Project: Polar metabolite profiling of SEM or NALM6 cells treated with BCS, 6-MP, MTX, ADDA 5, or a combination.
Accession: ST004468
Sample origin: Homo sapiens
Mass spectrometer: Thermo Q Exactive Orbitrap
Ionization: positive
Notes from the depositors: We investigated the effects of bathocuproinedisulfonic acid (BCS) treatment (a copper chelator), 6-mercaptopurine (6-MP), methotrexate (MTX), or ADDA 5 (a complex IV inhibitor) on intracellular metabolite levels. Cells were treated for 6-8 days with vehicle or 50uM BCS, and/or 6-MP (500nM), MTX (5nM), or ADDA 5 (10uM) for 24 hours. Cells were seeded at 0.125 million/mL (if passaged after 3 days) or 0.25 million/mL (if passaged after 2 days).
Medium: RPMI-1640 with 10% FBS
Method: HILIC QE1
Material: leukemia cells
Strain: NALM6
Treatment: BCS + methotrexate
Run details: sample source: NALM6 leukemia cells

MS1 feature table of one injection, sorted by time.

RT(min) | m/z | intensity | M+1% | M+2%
8.67 | 145.049 | 1.3e5 | - | -
8.67 | 174.128 | 1.2e5 | - | -
8.67 | 158.081 | 1.1e5 | - | -
8.67 | 377.119 | 1.1e5 | - | -
8.67 | 103.086 | 9.1e4 | - | -
8.70 | 124.092 | 8.9e5 | - | -
8.70 | 124.093 | 4.5e5 | - | -
8.70 | 124.077 | 1.5e5 | - | -
8.70 | 240.108 | 1.5e5 | - | -
8.70 | 145.060 | 1.1e5 | - | -
8.70 | 190.082 | 1.0e5 | - | -
8.73 | 134.045 | 4.7e5 | - | -
8.73 | 264.090 | 4.2e5 | - | -
8.73 | 237.108 | 2.3e5 | - | -
8.73 | 414.067 | 1.5e5 | - | -
8.73 | 251.185 | 1.4e5 | - | -
8.73 | 115.039 | 1.0e5 | - | -
8.73 | 139.086 | 9.8e4 | - | -
8.75 | 688.134 | 9.4e5 | 21 | -
8.75 | 479.076 | 6.2e5 | - | -
8.75 | 139.055 | 5.9e5 | - | -
8.75 | 530.054 | 3.6e5 | - | -
8.75 | 463.118 | 3.0e5 | - | -
8.75 | 126.055 | 2.9e5 | - | -
8.75 | 505.099 | 2.1e5 | - | -
8.75 | 461.065 | 1.5e5 | - | -
8.75 | 500.066 | 1.5e5 | - | -
8.75 | 92.046 | 1.2e5 | - | -
8.75 | 195.135 | 9.6e4 | - | -
8.78 | 379.059 | 3.8e5 | - | -
8.78 | 324.085 | 2.9e5 | - | -
8.78 | 378.068 | 2.5e5 | - | -
8.78 | 505.118 | 2.0e5 | - | -
8.78 | 152.070 | 1.2e5 | - | -
8.78 | 118.065 | 1.2e5 | - | -
8.78 | 159.076 | 1.1e5 | - | -
8.78 | 433.331 | 8.2e4 | - | -
8.81 | 981.141 | 4.8e5 | 47 | -
8.81 | 356.075 | 3.1e5 | - | -
8.81 | 309.079 | 2.6e5 | - | -
8.81 | 308.108 | 2.2e5 | - | -
8.81 | 311.094 | 1.8e5 | - | -
8.81 | 489.074 | 1.6e5 | - | -
8.81 | 311.050 | 1.6e5 | - | -
8.81 | 284.069 | 1.5e5 | - | -
8.81 | 376.098 | 1.1e5 | - | -
8.81 | 312.092 | 1.1e5 | - | -
8.81 | 177.032 | 1.1e5 | - | -
8.81 | 428.384 | 1.1e5 | - | -
8.81 | 263.076 | 9.5e4 | - | -
8.83 | 431.075 | 6.6e5 | 21 | -
8.83 | 250.998 | 3.9e5 | - | -
8.83 | 340.079 | 3.9e5 | - | -
8.83 | 505.030 | 3.9e5 | - | -
8.83 | 475.094 | 3.6e5 | - | -
8.83 | 437.092 | 3.5e5 | - | -
8.83 | 292.113 | 3.4e5 | - | -
8.83 | 163.058 | 3.3e5 | - | -
8.83 | 276.090 | 2.4e5 | - | -
8.83 | 323.078 | 1.6e5 | - | -
8.83 | 488.066 | 1.6e5 | - | -
8.83 | 239.139 | 1.6e5 | - | -
8.83 | 243.061 | 1.2e5 | - | -
8.83 | 388.998 | 1.1e5 | - | -
8.86 | 198.076 | 9.1e5 | - | -
8.86 | 413.064 | 7.9e5 | - | -
8.86 | 261.071 | 6.3e5 | - | -
8.86 | 75.055 | 5.4e5 | - | -
8.86 | 376.026 | 4.5e5 | - | -
8.86 | 260.076 | 4.3e5 | - | -
8.86 | 154.050 | 3.7e5 | - | -
8.86 | 454.119 | 3.0e5 | - | -
8.86 | 279.082 | 2.9e5 | - | -
8.86 | 441.059 | 2.6e5 | - | -
8.86 | 442.037 | 2.4e5 | - | -
8.86 | 953.153 | 2.4e5 | 41 | -
8.86 | 493.075 | 2.3e5 | - | -
8.86 | 117.066 | 2.3e5 | - | -
8.86 | 193.060 | 2.3e5 | - | -
8.86 | 124.039 | 2.3e5 | - | -
8.86 | 543.025 | 2.3e5 | - | -
8.86 | 152.034 | 2.2e5 | - | -
8.86 | 168.065 | 2.1e5 | - | -
8.86 | 491.089 | 2.0e5 | - | -
8.86 | 272.999 | 1.9e5 | - | -
8.86 | 430.037 | 1.8e5 | - | -
8.86 | 155.010 | 1.7e5 | - | -
8.86 | 480.080 | 1.6e5 | - | -
8.86 | 216.985 | 1.6e5 | - | -
8.86 | 244.081 | 1.6e5 | - | -
8.86 | 209.055 | 1.5e5 | - | -
8.86 | 170.081 | 1.4e5 | - | -
8.86 | 477.116 | 1.4e5 | - | -
8.86 | 151.050 | 1.4e5 | - | -
8.86 | 122.071 | 1.3e5 | - | -
8.86 | 135.055 | 1.3e5 | - | -
8.86 | 362.032 | 1.3e5 | - | -
8.86 | 169.060 | 1.2e5 | - | -
8.86 | 122.060 | 1.1e5 | - | -
8.86 | 408.113 | 1.0e5 | - | -
8.86 | 221.055 | 9.9e4 | - | -
8.86 | 226.070 | 9.2e4 | - | -
8.86 | 304.102 | 9.1e4 | - | -
8.86 | 361.087 | 8.4e4 | - | -
8.89 | 499.062 | 7.5e5 | - | -
8.89 | 184.083 | 4.1e5 | - | -
8.89 | 336.140 | 2.5e5 | - | -
8.89 | 367.016 | 2.1e5 | - | -
8.89 | 176.961 | 1.7e5 | - | -
8.89 | 150.055 | 1.7e5 | - | -
8.89 | 602.155 | 1.7e5 | - | -
8.89 | 179.081 | 1.5e5 | - | -
8.89 | 448.048 | 1.5e5 | - | -
8.89 | 671.076 | 1.4e5 | - | -
8.89 | 786.599 | 1.4e5 | - | -
8.89 | 187.023 | 1.4e5 | - | -
8.89 | 420.319 | 1.1e5 | - | -
8.89 | 115.123 | 1.0e5 | - | -
8.91 | 338.156 | 1.3e5 | - | -
8.91 | 134.060 | 1.2e5 | - | -
8.91 | 455.073 | 1.2e5 | - | -
8.91 | 277.055 | 8.9e4 | - | -
8.94 | 128.034 | 6.3e5 | - | -
8.94 | 247.087 | 1.1e5 | - | -
8.94 | 290.240 | 1.0e5 | - | -
8.97 | 124.082 | 7.0e5 | - | -
8.97 | 489.114 | 5.6e5 | - | -
8.97 | 338.119 | 5.3e5 | - | -
8.97 | 256.093 | 3.5e5 | - | -
8.97 | 378.150 | 1.6e5 | - | -
8.97 | 315.080 | 1.6e5 | - | -
8.97 | 321.054 | 1.3e5 | - | -
8.97 | 270.044 | 1.3e5 | - | -
8.97 | 186.095 | 1.2e5 | - | -
8.97 | 253.118 | 1.2e5 | - | -
8.97 | 312.126 | 1.2e5 | - | -
8.97 | 203.062 | 1.2e5 | - | -
8.97 | 321.045 | 1.1e5 | - | -
8.97 | 350.119 | 1.1e5 | - | -
8.97 | 522.252 | 1.0e5 | - | -
8.99 | 339.069 | 4.1e5 | - | -
9.02 | 124.124 | 2.5e5 | - | -
9.05 | 273.119 | 5.2e5 | - | -
9.05 | 245.113 | 4.6e5 | - | -
9.05 | 289.102 | 2.1e5 | - | -
9.07 | 315.058 | 8.5e5 | - | -
9.07 | 277.150 | 2.7e5 | - | -
9.07 | 366.083 | 2.3e5 | - | -
9.07 | 337.040 | 2.3e5 | - | -
9.07 | 213.098 | 2.2e5 | - | -
9.07 | 761.587 | 1.7e5 | - | -
9.07 | 258.037 | 1.7e5 | - | -
9.07 | 124.051 | 1.6e5 | - | -
9.07 | 176.082 | 1.5e5 | - | -
9.07 | 480.121 | 1.2e5 | - | -
9.07 | 378.169 | 1.0e5 | - | -
9.07 | 182.165 | 1.0e5 | - | -
9.07 | 168.069 | 9.2e4 | - | -
9.07 | 158.165 | 8.8e4 | - | -
9.07 | 381.171 | 8.8e4 | - | -
9.10 | 450.018 | 2.9e5 | - | -
9.10 | 166.013 | 2.1e5 | - | -
9.13 | 205.082 | 4.4e5 | - | -
9.13 | 166.014 | 3.7e5 | - | -
9.13 | 212.043 | 2.9e5 | - | -
9.13 | 74.023 | 1.7e5 | - | -
9.13 | 147.091 | 1.1e5 | - | -
9.13 | 238.082 | 1.0e5 | - | -
9.15 | 167.068 | 7.4e5 | - | -
9.15 | 260.052 | 6.8e5 | - | -
9.15 | 204.086 | 3.3e5 | - | -
9.15 | 391.134 | 3.3e5 | - | -
9.15 | 276.118 | 3.3e5 | - | -
9.15 | 310.112 | 2.7e5 | - | -
9.15 | 351.103 | 2.7e5 | - | -
9.15 | 295.113 | 2.6e5 | - | -
9.15 | 72.044 | 2.3e5 | - | -
9.15 | 302.086 | 2.2e5 | - | -
9.15 | 384.093 | 2.2e5 | - | -
9.15 | 228.050 | 1.9e5 | - | -
9.15 | 198.060 | 1.3e5 | - | -
9.15 | 188.103 | 1.2e5 | - | -
9.15 | 426.123 | 1.0e5 | - | -
9.15 | 430.041 | 9.5e4 | - | -
9.15 | 90.091 | 9.2e4 | - | -
9.18 | 608.088 | 7.0e5 | 19 | -
9.18 | 88.076 | 5.8e5 | - | -
9.18 | 303.082 | 5.4e5 | - | -
9.18 | 138.055 | 4.2e5 | - | -
9.18 | 166.127 | 3.5e5 | - | -
9.18 | 248.123 | 3.4e5 | - | -
9.18 | 166.084 | 2.9e5 | - | -
9.18 | 380.167 | 2.9e5 | - | -
9.18 | 166.056 | 2.7e5 | - | -
9.18 | 721.506 | 2.7e5 | - | -
9.18 | 320.061 | 2.5e5 | - | -
9.18 | 297.134 | 1.9e5 | - | -
9.18 | 419.113 | 1.6e5 | - | -
9.18 | 294.115 | 1.5e5 | - | -
9.18 | 431.093 | 1.5e5 | - | -
